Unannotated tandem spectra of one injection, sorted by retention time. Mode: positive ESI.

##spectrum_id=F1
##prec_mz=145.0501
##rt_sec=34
  81.068 | 252
  98.060 | 484
  113.028 | 999
  126.968 | 168
  127.037 | 368
  128.073 | 431
  143.064 | 305
  145.047 | 862

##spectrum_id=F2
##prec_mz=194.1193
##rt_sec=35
  89.059 | 76
  94.066 | 168
  122.094 | 78
  126.102 | 98
  135.035 | 154
  139.032 | 148
  148.032 | 90
  152.069 | 90
  170.968 | 174
  194.117 | 999

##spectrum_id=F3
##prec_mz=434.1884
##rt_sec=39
  141.103 | 102
  170.126 | 80
  182.043 | 77
  183.107 | 97
  210.090 | 80
  247.165 | 80
  289.169 | 124
  323.159 | 88
  333.059 | 83
  434.190 | 999

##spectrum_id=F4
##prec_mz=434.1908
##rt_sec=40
  135.118 | 75
  144.035 | 102
  169.098 | 168
  198.159 | 85
  272.144 | 102
  289.183 | 131
  314.020 | 85
  352.006 | 93
  417.159 | 139
  434.186 | 999

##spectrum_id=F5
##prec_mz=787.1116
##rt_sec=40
  247.937 | 36
  268.926 | 43
  269.938 | 54
  411.985 | 41
  477.988 | 43
  540.007 | 112
  621.956 | 78
  622.029 | 999
  623.032 | 139
  624.033 | 69

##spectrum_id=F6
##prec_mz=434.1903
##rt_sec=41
  127.089 | 87
  260.084 | 75
  266.107 | 75
  267.171 | 75
  295.952 | 87
  349.997 | 82
  352.050 | 99
  392.176 | 154
  417.169 | 84
  434.190 | 999

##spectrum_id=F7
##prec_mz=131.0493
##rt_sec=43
  84.960 | 102
  86.095 | 188
  101.933 | 53
  103.052 | 999
  104.055 | 79
  113.051 | 102
  122.018 | 125
  131.049 | 139

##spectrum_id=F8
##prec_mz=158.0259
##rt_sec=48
  84.043 | 99
  98.979 | 109
  100.067 | 96
  106.991 | 112
  112.076 | 152
  116.972 | 96
  125.000 | 221
  140.016 | 105
  153.953 | 96
  158.026 | 999

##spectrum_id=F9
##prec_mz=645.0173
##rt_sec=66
  159.087 | 371
  168.992 | 288
  261.058 | 299
  304.957 | 309
  404.484 | 247
  431.150 | 257
  437.012 | 257
  516.068 | 247
  564.004 | 257
  645.015 | 999

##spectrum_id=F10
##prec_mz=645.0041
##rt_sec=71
  148.985 | 436
  155.117 | 333
  265.043 | 359
  357.047 | 448
  398.009 | 333
  518.160 | 410
  608.248 | 384
  617.074 | 372
  641.913 | 423
  645.007 | 999

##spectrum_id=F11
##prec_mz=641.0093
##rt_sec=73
  262.974 | 480
  265.004 | 500
  274.992 | 560
  288.928 | 500
  302.940 | 520
  321.952 | 760
  336.779 | 739
  470.925 | 500
  602.023 | 999
  637.973 | 639

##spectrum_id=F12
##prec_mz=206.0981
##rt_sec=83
  85.974 | 86
  96.063 | 75
  118.061 | 104
  144.079 | 227
  144.998 | 93
  146.059 | 324
  170.063 | 77
  171.007 | 84
  188.071 | 999
  206.100 | 137

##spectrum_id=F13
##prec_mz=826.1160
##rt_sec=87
  188.073 | 205
  205.094 | 194
  394.000 | 60
  412.988 | 62
  455.984 | 69
  510.031 | 71
  622.030 | 999
  624.040 | 52
  662.924 | 69
  792.816 | 62

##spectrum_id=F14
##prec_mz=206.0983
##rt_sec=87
  108.911 | 45
  118.066 | 145
  119.066 | 45
  142.066 | 113
  144.079 | 71
  146.058 | 269
  147.061 | 91
  159.088 | 59
  188.069 | 999
  189.072 | 141

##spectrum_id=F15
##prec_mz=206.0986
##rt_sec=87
  118.064 | 130
  133.084 | 58
  143.073 | 82
  144.080 | 192
  146.060 | 372
  147.060 | 59
  160.070 | 62
  170.055 | 58
  188.070 | 999
  189.071 | 114

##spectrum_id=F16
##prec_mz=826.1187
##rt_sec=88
  188.068 | 165
  200.998 | 107
  205.096 | 172
  382.419 | 94
  383.951 | 101
  394.078 | 143
  467.838 | 97
  540.007 | 123
  622.027 | 999
  623.037 | 136

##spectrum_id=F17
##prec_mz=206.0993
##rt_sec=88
  118.063 | 44
  132.078 | 52
  143.074 | 43
  144.082 | 80
  146.059 | 275
  159.091 | 65
  170.061 | 39
  188.069 | 999
  189.073 | 111
  190.081 | 26

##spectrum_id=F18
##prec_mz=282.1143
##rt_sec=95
  110.072 | 152
  111.075 | 94
  123.078 | 999
  124.083 | 542
  125.095 | 103
  137.078 | 103
  177.115 | 164
  221.139 | 138
  259.905 | 132
  282.112 | 313

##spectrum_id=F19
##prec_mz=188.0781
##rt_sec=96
  118.063 | 220
  144.077 | 327
  145.925 | 89
  146.059 | 999
  152.838 | 143
  153.968 | 131
  160.093 | 122
  167.978 | 95
  170.071 | 155
  180.994 | 95

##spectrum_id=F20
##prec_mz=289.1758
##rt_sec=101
  145.989 | 756
  164.980 | 783
  185.040 | 999
  189.116 | 891
  210.114 | 783
  244.128 | 756
  261.003 | 891
  263.061 | 729
  271.151 | 729
  275.041 | 648

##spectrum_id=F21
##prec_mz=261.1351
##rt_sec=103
  84.043 | 999
  86.097 | 852
  128.102 | 485
  132.097 | 896
  197.130 | 411
  199.101 | 382
  218.084 | 382
  240.132 | 529
  251.100 | 470
  256.954 | 411

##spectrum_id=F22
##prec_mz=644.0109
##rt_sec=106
  340.065 | 111
  452.133 | 140
  462.090 | 124
  499.980 | 121
  518.106 | 105
  540.029 | 111
  555.534 | 162
  602.027 | 200
  641.020 | 159
  644.008 | 999

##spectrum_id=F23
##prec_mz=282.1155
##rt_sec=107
  110.070 | 437
  120.063 | 193
  123.078 | 464
  124.087 | 687
  136.062 | 999
  162.040 | 296
  221.105 | 147
  239.145 | 204
  254.126 | 195
  267.106 | 171

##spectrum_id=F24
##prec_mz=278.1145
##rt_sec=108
  95.082 | 171
  121.026 | 160
  129.107 | 215
  173.051 | 210
  173.999 | 182
  219.112 | 243
  231.110 | 188
  249.064 | 193
  264.893 | 188
  276.113 | 999

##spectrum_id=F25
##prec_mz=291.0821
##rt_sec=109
  160.983 | 170
  190.010 | 96
  199.020 | 99
  203.058 | 92
  221.073 | 194
  236.980 | 99
  249.037 | 108
  271.101 | 99
  289.090 | 999
  291.078 | 978

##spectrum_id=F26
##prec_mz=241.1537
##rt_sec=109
  89.059 | 999
  90.062 | 627
  133.084 | 607
  134.088 | 652
  135.042 | 96
  152.100 | 121
  155.973 | 89
  196.124 | 71
  222.116 | 89
  239.137 | 116

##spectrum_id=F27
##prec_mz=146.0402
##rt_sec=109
  100.023 | 110
  100.990 | 97
  113.036 | 172
  124.989 | 114
  126.043 | 282
  128.006 | 79
  128.929 | 70
  135.044 | 119
  146.041 | 999

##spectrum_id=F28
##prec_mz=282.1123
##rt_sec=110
  110.069 | 426
  122.070 | 82
  123.079 | 999
  124.084 | 657
  162.043 | 102
  198.106 | 94
  221.102 | 222
  221.138 | 152
  239.142 | 186
  266.190 | 102

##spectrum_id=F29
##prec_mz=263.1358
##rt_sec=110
  261.129 | 999
  263.136 | 245

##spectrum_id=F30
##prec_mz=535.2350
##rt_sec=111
  259.046 | 59
  261.130 | 336
  293.068 | 80
  295.070 | 111
  297.091 | 999
  298.093 | 276
  299.094 | 94
  301.940 | 61
  338.159 | 59
  470.828 | 59

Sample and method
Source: Homo sapiens
MS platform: maXis impact HD
Material: stool (fecal swab)
Method: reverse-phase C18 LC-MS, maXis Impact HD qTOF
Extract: 90% ethanol-water
Title: American Gut Phase 1 - Metabolomics
Tags: human, stool, fecal, metabolome
